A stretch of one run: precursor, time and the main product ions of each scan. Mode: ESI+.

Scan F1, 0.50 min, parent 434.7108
70.014|461
86.013|263
127.049|353
155.048|517
171.045|511
197.076|450
214.103|347
242.092|255
244.108|846
272.142|527
313.141|260
414.191|267
427.233|1000
428.235|272

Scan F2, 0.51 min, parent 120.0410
76.988|131
80.985|25
91.008|564
92.011|60
93.022|26
95.005|104
102.002|44
103.011|1000
104.015|143
105.003|198
117.015|36
118.025|128
120.041|118

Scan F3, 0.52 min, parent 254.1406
70.013|33
98.016|98
110.030|38
122.057|28
125.032|221
154.040|21
167.087|301
168.090|27
169.101|22
194.102|81
195.086|1000
196.089|107
197.101|38
254.141|106

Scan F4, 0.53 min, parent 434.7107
70.014|547
86.013|352
127.048|598
155.048|899
171.045|411
197.076|505
214.103|396
215.113|375
244.108|894
272.142|1000
361.674|332
414.191|314
427.234|918
428.236|287

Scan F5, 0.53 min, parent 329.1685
70.014|171
103.011|35
120.041|1000
121.045|45
127.048|578
128.051|45
131.011|35
149.025|62
155.048|416
156.050|32
166.055|481
169.103|106
197.101|36
272.144|33

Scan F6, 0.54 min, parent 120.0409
76.989|128
77.997|26
80.985|69
91.008|505
92.011|36
95.005|79
102.003|119
103.011|1000
104.013|117
105.002|237
117.021|50
118.025|107
120.040|117

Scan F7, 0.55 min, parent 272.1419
70.014|1000
71.017|74
84.033|99
86.049|63
110.028|57
116.030|51
127.049|904
128.033|46
128.052|65
129.065|72
155.048|275
175.089|49
215.115|586
216.119|67

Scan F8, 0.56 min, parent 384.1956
70.013|300
86.013|530
101.027|453
127.048|404
143.046|508
147.078|266
155.048|452
171.046|626
226.095|263
244.144|809
301.171|1000
320.163|916
320.664|282
372.213|312

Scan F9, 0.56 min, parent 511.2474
70.014|150
127.048|1000
155.048|882
171.046|121
187.079|495
189.059|120
244.107|193
250.098|81
268.111|179
325.136|177
357.165|373
454.223|206
455.226|81
511.248|406

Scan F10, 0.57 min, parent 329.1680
70.014|270
84.033|42
120.041|229
127.048|1000
128.051|57
149.025|48
155.048|718
156.051|53
166.055|108
169.103|182
175.080|43
197.102|52
226.131|36
272.143|57

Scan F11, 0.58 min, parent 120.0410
76.990|116
91.009|571
92.017|52
95.004|192
102.002|130
103.011|1000
104.010|85
105.003|228
118.024|180
120.040|183

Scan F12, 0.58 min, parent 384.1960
70.014|301
86.013|479
101.027|434
127.049|395
143.046|492
147.078|278
155.048|448
171.046|608
226.096|280
244.144|755
301.171|860
320.163|1000
320.664|252
372.214|327

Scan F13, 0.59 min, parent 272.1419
70.014|1000
84.034|113
86.013|70
86.049|89
110.029|67
116.030|78
127.048|927
128.033|89
128.051|62
129.064|120
143.045|93
155.048|327
175.087|66
215.114|662

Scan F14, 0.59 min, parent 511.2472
70.014|133
127.048|1000
128.051|94
155.048|923
171.046|117
187.079|514
189.059|94
244.109|146
268.111|197
325.137|182
357.165|394
454.225|263
455.227|87
511.248|361

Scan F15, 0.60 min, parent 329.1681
70.014|352
84.033|46
120.041|124
127.048|1000
128.051|80
129.064|55
149.025|60
155.048|766
156.051|63
166.055|59
169.102|200
175.081|52
264.104|56
272.144|57

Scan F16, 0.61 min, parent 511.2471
70.014|150
127.048|1000
128.052|99
155.048|891
156.051|81
171.046|111
187.080|529
244.108|159
268.110|188
325.136|198
357.164|403
358.169|76
454.223|243
511.248|358

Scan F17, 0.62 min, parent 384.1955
70.014|341
86.013|549
101.027|470
127.048|492
129.064|358
143.046|523
147.078|274
155.048|528
171.045|631
226.095|293
244.143|805
301.170|976
320.162|1000
372.213|379

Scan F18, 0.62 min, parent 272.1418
70.013|906
84.034|75
86.013|89
86.048|111
110.029|102
116.030|84
127.048|1000
128.034|131
129.064|146
143.046|198
155.048|320
171.046|107
175.088|97
215.114|533

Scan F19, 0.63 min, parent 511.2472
70.014|164
127.048|1000
128.052|99
155.048|833
171.045|122
187.079|496
244.107|156
250.097|84
268.110|141
325.136|162
357.165|343
358.167|71
454.223|236
511.247|306

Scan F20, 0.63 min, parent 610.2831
127.048|552
155.048|689
171.046|138
189.058|550
250.098|112
268.110|219
286.122|1000
287.125|136
325.136|221
422.196|200
456.203|296
485.232|86
553.260|246
610.283|716

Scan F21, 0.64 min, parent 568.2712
70.014|150
127.048|1000
155.048|883
171.046|127
244.107|509
250.097|111
268.110|240
286.123|105
325.137|159
414.190|443
415.190|120
493.236|124
511.247|299
568.271|602

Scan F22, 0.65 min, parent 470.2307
70.014|242
147.042|297
155.048|370
187.079|395
226.095|701
243.087|219
244.071|206
244.107|225
261.100|241
341.132|233
358.161|1000
361.673|218
427.234|271
455.229|359

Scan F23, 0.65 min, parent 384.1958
70.014|331
86.013|432
101.027|459
127.049|521
129.065|301
143.045|508
155.049|548
171.046|739
226.095|286
244.144|980
301.171|1000
320.162|908
320.664|262
372.213|294

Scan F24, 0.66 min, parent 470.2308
70.014|431
127.048|278
147.042|485
155.048|416
187.079|453
197.076|306
226.095|929
243.088|282
261.100|297
341.134|307
358.161|1000
361.672|344
427.233|449
455.230|546

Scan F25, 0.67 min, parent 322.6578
70.013|293
86.013|988
86.049|887
129.065|381
143.046|765
145.062|275
159.044|421
171.046|1000
173.062|291
187.043|327
215.089|936
232.118|385
266.111|978
300.105|370

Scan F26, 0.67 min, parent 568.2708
127.048|1000
155.048|899
171.046|128
189.058|108
244.108|510
268.110|229
286.122|137
301.134|101
325.136|148
414.192|398
415.193|94
493.239|98
511.248|296
568.272|585

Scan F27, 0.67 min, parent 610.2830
127.048|605
155.048|615
171.045|146
189.059|547
250.097|116
268.110|199
286.122|1000
287.126|135
325.136|223
422.196|185
456.201|360
485.232|109
553.261|209
610.283|679

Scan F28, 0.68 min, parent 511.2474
70.013|192
86.012|115
127.048|1000
129.064|146
155.048|962
171.045|211
187.079|569
189.059|133
244.109|188
268.111|211
325.135|207
357.165|363
454.223|262
511.248|409

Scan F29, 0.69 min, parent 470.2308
70.014|576
147.042|772
155.048|393
169.066|274
171.046|448
197.076|501
214.104|341
226.095|672
313.141|419
315.151|353
358.160|686
361.672|605
427.234|738
455.231|1000

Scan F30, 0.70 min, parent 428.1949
86.013|138
102.011|196
127.048|183
141.030|276
143.046|114
155.048|167
159.044|498
171.046|287
187.043|270
255.124|132
278.129|214
312.152|132
318.115|1000
329.179|432

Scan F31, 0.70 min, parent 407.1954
70.013|110
127.012|120
127.049|107
129.064|103
130.013|92
136.039|260
147.041|361
155.048|108
187.079|148
233.105|96
244.108|1000
244.144|281
245.110|95
301.170|154

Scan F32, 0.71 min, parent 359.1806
70.013|88
86.013|311
86.049|147
127.049|45
129.064|80
130.012|97
143.083|291
147.042|202
171.045|31
189.059|1000
190.062|74
227.079|41
244.108|301
245.112|39

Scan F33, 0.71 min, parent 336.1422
70.013|191
86.013|415
86.049|68
110.030|78
120.041|548
127.048|257
129.065|73
143.045|63
155.049|68
156.043|90
171.047|67
189.059|1000
190.062|86
279.118|90

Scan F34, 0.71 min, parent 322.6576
70.013|336
86.013|1000
86.049|737
110.030|218
129.065|398
143.046|518
159.044|275
171.046|733
173.098|304
215.089|493
232.117|250
244.144|252
266.110|558
300.104|230

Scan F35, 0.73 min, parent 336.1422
70.014|190
86.013|379
86.049|68
110.030|65
120.041|553
127.048|219
129.064|89
143.045|50
155.049|69
156.044|64
171.044|56
189.059|1000
190.063|73
279.115|75

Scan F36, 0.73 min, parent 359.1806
70.013|104
86.013|299
86.049|143
127.048|42
129.065|74
130.012|126
143.082|234
147.042|291
171.045|36
189.059|1000
190.062|64
227.079|53
244.108|396
245.110|69

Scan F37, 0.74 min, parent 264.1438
70.014|343
84.033|332
86.013|491
86.049|602
110.030|197
127.048|750
129.064|432
130.048|311
143.047|523
147.078|485
155.048|379
171.046|331
226.134|171
244.145|1000

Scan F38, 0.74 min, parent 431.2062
70.013|77
86.013|332
102.012|81
127.048|75
143.047|265
155.047|61
159.044|105
171.046|374
187.043|76
205.057|215
318.115|1000
319.118|132
329.179|95
431.207|104

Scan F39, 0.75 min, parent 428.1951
86.013|143
127.048|87
141.030|133
143.046|109
155.048|90
159.044|214
171.046|268
187.042|138
205.056|116
255.124|75
278.132|90
312.153|73
318.115|1000
329.179|185

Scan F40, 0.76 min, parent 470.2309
70.014|494
147.042|876
155.048|312
169.066|331
171.046|514
197.076|583
214.104|389
226.095|556
313.142|385
315.151|406
358.160|452
361.672|532
427.234|830
455.230|1000

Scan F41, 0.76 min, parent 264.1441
70.013|274
84.033|239
86.013|351
86.049|408
110.029|162
127.048|476
129.065|371
130.048|241
143.046|367
147.078|471
155.048|271
171.046|253
226.132|199
244.144|1000

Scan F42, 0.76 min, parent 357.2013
70.014|151
86.013|233
86.049|180
129.065|80
130.012|245
141.066|56
143.083|196
147.042|637
148.045|38
183.119|57
189.059|665
227.079|129
244.108|1000
245.111|88

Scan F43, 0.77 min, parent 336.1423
70.014|102
86.013|350
103.010|43
110.030|59
120.041|571
121.045|48
127.049|117
129.064|55
143.046|49
155.049|39
156.044|44
171.046|40
189.059|1000
190.062|64

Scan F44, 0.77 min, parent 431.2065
86.013|380
86.049|73
127.048|74
141.031|66
143.046|285
155.048|68
159.045|72
171.046|421
187.044|87
199.118|77
205.056|204
318.115|1000
319.119|157
431.206|110

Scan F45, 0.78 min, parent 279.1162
70.014|88
86.012|56
91.008|176
98.932|119
116.030|266
116.945|88
119.010|191
120.041|275
127.048|57
132.029|73
134.960|45
136.039|1000
137.043|72
143.046|43

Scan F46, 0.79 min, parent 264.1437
70.014|389
84.033|262
86.013|474
86.049|526
110.030|119
127.048|617
129.064|414
130.048|318
143.046|507
147.078|538
155.048|369
171.046|375
226.131|231
244.144|1000

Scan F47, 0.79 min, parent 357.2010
70.013|221
84.033|52
86.013|143
86.049|139
129.064|62
130.012|252
141.066|47
143.083|83
147.042|652
183.121|64
189.059|348
227.079|138
244.108|1000
245.111|114

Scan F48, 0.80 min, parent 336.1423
70.013|61
86.013|366
86.049|40
103.010|41
110.029|51
120.041|577
121.044|41
127.048|62
143.046|55
156.043|50
171.046|50
188.075|40
189.059|1000
190.063|71

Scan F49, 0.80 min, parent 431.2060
86.013|372
86.049|85
127.049|63
143.046|323
148.026|70
155.049|64
171.046|470
187.043|60
199.117|82
205.056|236
300.103|57
318.115|1000
319.118|151
431.207|108

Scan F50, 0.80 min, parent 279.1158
70.014|112
86.014|102
91.008|217
98.931|228
116.030|193
116.946|138
119.009|209
120.041|476
132.027|95
134.960|103
136.039|1000
137.042|99
143.046|81
175.088|75

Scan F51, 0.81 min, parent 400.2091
70.014|207
86.013|244
127.048|717
129.065|269
141.067|239
143.046|207
155.048|1000
169.066|140
171.046|252
226.094|138
244.107|385
272.106|113
290.117|351
301.135|158

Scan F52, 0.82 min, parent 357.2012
70.014|185
86.013|96
86.049|122
129.064|41
130.012|247
141.066|44
143.082|59
147.042|648
183.121|57
189.059|226
211.119|47
227.079|130
244.108|1000
245.110|105

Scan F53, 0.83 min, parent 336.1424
70.013|34
83.997|26
86.013|331
103.011|26
110.030|29
112.046|24
120.041|536
121.045|64
127.048|27
143.046|23
156.043|25
171.046|28
189.059|1000
190.062|85

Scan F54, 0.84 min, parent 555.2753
86.012|76
127.048|185
155.048|353
171.045|377
189.059|380
213.097|95
268.111|138
286.122|1000
287.124|138
343.149|203
367.187|91
456.203|449
457.204|104
555.276|474

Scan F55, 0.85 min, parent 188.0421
91.008|201
115.013|385
116.019|79
117.018|166
118.025|1000
119.028|68
142.030|259
143.037|884
144.045|300
145.049|35
146.025|322
147.029|27
155.028|43
170.029|113

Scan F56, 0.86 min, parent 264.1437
70.014|329
84.033|221
86.013|457
86.049|398
110.030|136
127.048|548
129.065|330
130.049|267
143.046|491
147.078|440
155.048|307
171.046|320
226.132|182
244.144|1000

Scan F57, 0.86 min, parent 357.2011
70.014|215
86.013|84
86.049|76
110.029|39
115.047|35
129.064|54
130.012|235
143.083|54
147.042|640
183.120|62
189.059|194
227.079|140
244.108|1000
245.110|128

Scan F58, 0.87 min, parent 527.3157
127.048|143
129.064|110
147.079|154
155.047|153
171.045|199
226.130|161
227.114|123
244.145|676
301.171|507
302.174|112
414.226|1000
415.229|251
509.305|119
527.315|801

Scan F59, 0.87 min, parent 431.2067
86.013|222
86.050|81
127.049|68
143.046|216
146.025|205
155.049|62
159.058|61
171.045|399
188.042|1000
189.048|116
205.069|226
242.091|102
318.114|494
319.116|70

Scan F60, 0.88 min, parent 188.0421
91.008|220
103.011|20
115.013|402
116.019|83
117.018|169
118.025|1000
119.029|67
142.030|251
143.037|776
144.045|275
146.025|273
147.028|29
155.026|44
170.028|74

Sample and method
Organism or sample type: Pseudomonas fluorescens
Mass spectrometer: impact HD
Study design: Four DSMZ bacterial strains were cultured in four DSMZ media at two temperatures and extracted with methanol or water by C18 SPE. The exometabolome was profiled by LC-MS/MS to validate the predicted ngercheumicin nonribosomal peptide cluster of Photobacterium galatheae.
Sample: setting: growth temperature 30 C; extract: methanol; medium: DSMZ medium 514; strain: DSM 106121
Dataset: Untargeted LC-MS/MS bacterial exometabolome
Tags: Natural products
